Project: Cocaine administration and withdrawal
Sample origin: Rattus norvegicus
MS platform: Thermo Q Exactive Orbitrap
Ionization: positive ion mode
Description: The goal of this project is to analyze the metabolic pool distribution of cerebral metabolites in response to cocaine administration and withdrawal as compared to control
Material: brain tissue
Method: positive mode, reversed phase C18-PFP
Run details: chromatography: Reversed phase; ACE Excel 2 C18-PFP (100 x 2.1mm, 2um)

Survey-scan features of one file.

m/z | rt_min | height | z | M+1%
374.9 | 0.69 | 8.1e4 | 1 | 37
481.8 | 0.69 | 7.6e4 | - | -
252.2 | 0.69 | 7.0e4 | - | -
342.3 | 0.69 | 5.0e4 | - | -
448.9 | 0.69 | 4.2e4 | - | -
208.0 | 0.69 | 3.7e4 | - | -
465.7 | 0.70 | 1.3e5 | 1 | 17
181.0 | 0.70 | 1.2e5 | 1 | 22
378.1 | 0.70 | 1.1e5 | 1 | 12
472.8 | 0.70 | 7.1e4 | 1 | 41
458.6 | 0.70 | 5.6e4 | - | -
359.1 | 0.70 | 5.3e4 | - | -
472.0 | 0.70 | 5.1e4 | - | -
383.0 | 0.70 | 4.0e4 | - | -
230.2 | 0.70 | 3.0e4 | - | -
247.2 | 0.71 | 1.1e5 | - | -
197.1 | 0.71 | 1.1e5 | - | -
261.1 | 0.71 | 8.4e4 | - | -
214.1 | 0.71 | 8.2e4 | - | -
352.9 | 0.71 | 7.4e4 | 1 | 23
159.1 | 0.71 | 6.4e4 | - | -
179.1 | 0.71 | 6.3e4 | - | -
268.1 | 0.71 | 5.8e4 | - | -
464.7 | 0.71 | 4.5e4 | - | -
233.0 | 0.71 | 3.6e4 | - | -
383.9 | 0.71 | 3.6e4 | - | -
432.8 | 0.71 | 3.5e4 | - | -
355.1 | 0.71 | 3.1e4 | - | -
180.2 | 0.71 | 6.4e4 | - | -
304.3 | 0.72 | 1.3e5 | 1 | 17
489.9 | 0.72 | 7.2e4 | - | -
538.7 | 0.72 | 6.3e4 | 1 | 19
511.9 | 0.72 | 5.1e4 | - | -
151.2 | 0.72 | 5.1e4 | - | -
602.9 | 0.72 | 4.3e4 | 1 | 32
522.7 | 0.73 | 1.1e5 | - | -
643.6 | 0.73 | 9.2e4 | - | -
529.8 | 0.73 | 8.3e4 | 1 | 27
152.2 | 0.73 | 8.2e4 | - | -
782.0 | 0.73 | 8.0e4 | - | -
131.1 | 0.73 | 6.9e4 | - | -
190.1 | 0.73 | 6.1e4 | - | -
324.4 | 0.73 | 6.0e4 | - | -
262.1 | 0.73 | 5.8e4 | - | -
266.1 | 0.73 | 5.3e4 | - | -
282.2 | 0.73 | 5.2e4 | - | -
546.6 | 0.73 | 5.0e4 | - | -
323.7 | 0.73 | 3.2e4 | - | -
195.9 | 0.73 | 1.4e5 | - | -
698.9 | 0.73 | 1.2e5 | 1 | 29
402.9 | 0.73 | 8.0e4 | - | -
648.8 | 0.73 | 7.1e4 | 1 | 37
328.1 | 0.73 | 6.6e4 | - | -
788.6 | 0.73 | 5.8e4 | - | -
546.8 | 0.73 | 4.5e4 | - | -
697.9 | 0.73 | 4.1e4 | - | -
985.4 | 0.73 | 3.8e4 | - | -
446.0 | 0.74 | 9.1e4 | 1 | 21
715.6 | 0.74 | 5.8e4 | - | -
964.2 | 0.74 | 3.1e4 | - | -
799.8 | 0.75 | 5.9e4 | 1 | 66
374.2 | 0.75 | 5.3e4 | - | -
957.5 | 0.75 | 4.0e4 | - | -
218.3 | 0.75 | 3.8e4 | - | -
219.2 | 0.75 | 5.0e4 | - | -
572.2 | 0.75 | 4.3e4 | - | -
383.0 | 0.75 | 3.5e4 | - | -
284.1 | 0.76 | 3.9e4 | - | -
580.7 | 0.76 | 3.7e4 | 1 | 40
630.4 | 0.76 | 3.3e4 | - | -
961.3 | 0.76 | 3.3e4 | - | -
239.2 | 0.77 | 1.1e5 | 1 | 23
846.6 | 0.77 | 1.1e5 | 1 | 24
620.0 | 0.77 | 7.8e4 | 1 | 17
863.9 | 0.77 | 5.4e4 | 1 | 38
503.8 | 0.77 | 4.4e4 | - | -
161.2 | 0.77 | 1.3e5 | - | -
126.0 | 0.77 | 9.1e4 | - | -
863.4 | 0.77 | 4.2e4 | - | -
416.9 | 0.77 | 3.2e4 | 1 | 26
190.2 | 0.78 | 1.3e5 | - | -
238.1 | 0.78 | 8.0e4 | - | -
112.0 | 0.78 | 6.6e4 | - | -
220.2 | 0.78 | 4.2e4 | - | -
266.1 | 0.79 | 9.0e4 | - | -
277.2 | 0.79 | 5.1e4 | - | -
154.2 | 0.79 | 4.2e4 | - | -
235.2 | 0.79 | 1.0e5 | 1 | 17
369.8 | 0.79 | 5.9e4 | - | -
596.8 | 0.79 | 5.4e4 | 1 | 30
707.9 | 0.79 | 3.2e4 | - | -
352.9 | 0.80 | 5.6e4 | 1 | 24
776.8 | 0.80 | 4.2e4 | 1 | 53
311.1 | 0.80 | 3.9e4 | 1 | 34
524.8 | 0.80 | 3.5e4 | - | -
562.1 | 0.81 | 7.7e4 | 1 | 31
115.3 | 0.81 | 5.8e4 | - | -
315.0 | 0.81 | 5.6e4 | 1 | 15
606.7 | 0.81 | 5.0e4 | 1 | 34
401.1 | 0.81 | 4.2e4 | 1 | 23
789.4 | 0.81 | 3.1e4 | - | -
224.2 | 0.81 | 3.0e4 | - | -
775.1 | 0.81 | 9.5e4 | - | -
527.2 | 0.81 | 3.7e4 | - | -
428.2 | 0.82 | 8.5e4 | - | -
428.8 | 0.82 | 7.6e4 | 1 | 28
757.9 | 0.82 | 7.2e4 | - | -
602.8 | 0.82 | 6.1e4 | - | -
678.8 | 0.83 | 7.6e4 | 1 | 44
325.0 | 0.83 | 6.8e4 | - | -
365.3 | 0.83 | 3.5e4 | - | -
990.8 | 0.83 | 9.6e4 | 1 | 32
203.1 | 0.83 | 9.3e4 | - | -
486.0 | 0.83 | 7.3e4 | - | -
276.2 | 0.83 | 5.5e4 | - | -
564.9 | 0.83 | 4.4e4 | - | -
171.1 | 0.83 | 3.2e4 | - | -
343.1 | 0.83 | 3.0e4 | - | -
912.0 | 0.83 | 3.0e4 | 1 | 85
809.9 | 0.84 | 4.8e4 | 1 | 58
306.1 | 0.85 | 8.1e4 | 1 | 15
124.3 | 0.85 | 7.5e4 | - | -
100.2 | 0.85 | 3.5e4 | - | -
144.3 | 0.86 | 3.1e4 | - | -
189.1 | 0.86 | 3.4e4 | - | -
123.1 | 0.87 | 1.2e5 | - | -
295.1 | 0.87 | 8.3e4 | 1 | 14
212.2 | 0.87 | 5.3e4 | - | -
135.1 | 0.88 | 7.2e4 | - | -
159.2 | 0.88 | 3.1e4 | - | -
351.2 | 0.89 | 6.6e4 | 1 | 16
130.2 | 0.89 | 6.5e4 | - | -
683.3 | 0.90 | 1.2e5 | - | -
129.2 | 0.90 | 9.1e4 | - | -
764.7 | 0.90 | 5.4e4 | 1 | 38
648.2 | 0.90 | 3.1e4 | - | -
648.8 | 0.90 | 1.4e5 | 1 | 23
267.2 | 0.91 | 7.3e4 | 1 | 16
249.2 | 0.92 | 7.2e4 | 1 | 23
143.2 | 0.92 | 4.0e4 | - | -
212.2 | 0.93 | 3.9e4 | - | -
832.9 | 0.93 | 3.5e4 | 1 | 32
849.9 | 0.94 | 3.7e4 | - | -
180.1 | 0.95 | 7.7e4 | - | -
210.0 | 0.95 | 1.1e5 | 1 | 14
257.1 | 0.95 | 1.1e5 | 1 | 18
648.8 | 0.95 | 8.9e4 | - | -
256.2 | 0.95 | 4.9e4 | - | -
141.2 | 0.95 | 3.9e4 | - | -
348.2 | 0.95 | 3.6e4 | 1 | 24
207.1 | 0.96 | 6.2e4 | 1 | 24
154.2 | 0.96 | 5.6e4 | - | -
720.0 | 0.96 | 3.5e4 | 1 | 45
534.0 | 0.97 | 1.2e5 | 1 | 27
261.9 | 0.97 | 7.7e4 | - | -
247.2 | 0.97 | 3.1e4 | - | -
285.9 | 0.98 | 3.3e4 | - | -
177.3 | 0.99 | 4.8e4 | - | -
360.2 | 1.00 | 4.3e4 | - | -
318.9 | 1.00 | 4.0e4 | 1 | 34
486.9 | 1.00 | 1.2e5 | 1 | 24
311.8 | 1.00 | 6.6e4 | - | -
212.1 | 1.01 | 5.3e4 | - | -
265.2 | 1.01 | 4.7e4 | - | -
233.2 | 1.01 | 3.6e4 | - | -
157.2 | 1.02 | 5.4e4 | - | -
946.0 | 1.02 | 9.4e4 | 1 | 52
219.1 | 1.02 | 5.6e4 | - | -
91.2 | 1.02 | 4.4e4 | - | -
837.6 | 1.03 | 4.9e4 | 1 | 52
926.9 | 1.03 | 3.7e4 | 1 | 88
113.1 | 1.05 | 1.3e5 | - | -
217.2 | 1.05 | 1.2e5 | - | -
148.2 | 1.05 | 9.3e4 | - | -
182.0 | 1.05 | 8.1e4 | - | -
104.2 | 1.05 | 6.1e4 | - | -
181.2 | 1.05 | 5.5e4 | - | -
164.1 | 1.05 | 9.0e4 | - | -
926.6 | 1.05 | 3.3e4 | - | -
245.1 | 1.06 | 7.4e4 | - | -
810.9 | 1.07 | 1.3e5 | 1 | 30
180.1 | 1.07 | 5.6e4 | - | -
856.4 | 1.07 | 5.3e4 | 1 | 38
648.8 | 1.07 | 4.8e4 | - | -
641.8 | 1.07 | 4.2e4 | - | -
810.3 | 1.07 | 4.0e4 | - | -
882.1 | 1.07 | 3.5e4 | 1 | 48
855.5 | 1.07 | 3.3e4 | - | -
162.2 | 1.07 | 4.4e4 | - | -
454.2 | 1.07 | 3.4e4 | - | -
300.3 | 1.08 | 3.9e4 | - | -
168.1 | 1.09 | 1.2e5 | - | -
252.2 | 1.09 | 1.1e5 | 1 | 23
313.9 | 1.09 | 5.5e4 | 1 | 21
324.1 | 1.09 | 5.1e4 | 1 | 28
666.2 | 1.09 | 4.7e4 | - | -
192.2 | 1.09 | 3.1e4 | - | -
203.2 | 1.10 | 9.5e4 | - | -
332.0 | 1.10 | 4.7e4 | - | -
921.6 | 1.10 | 3.4e4 | 1 | 54
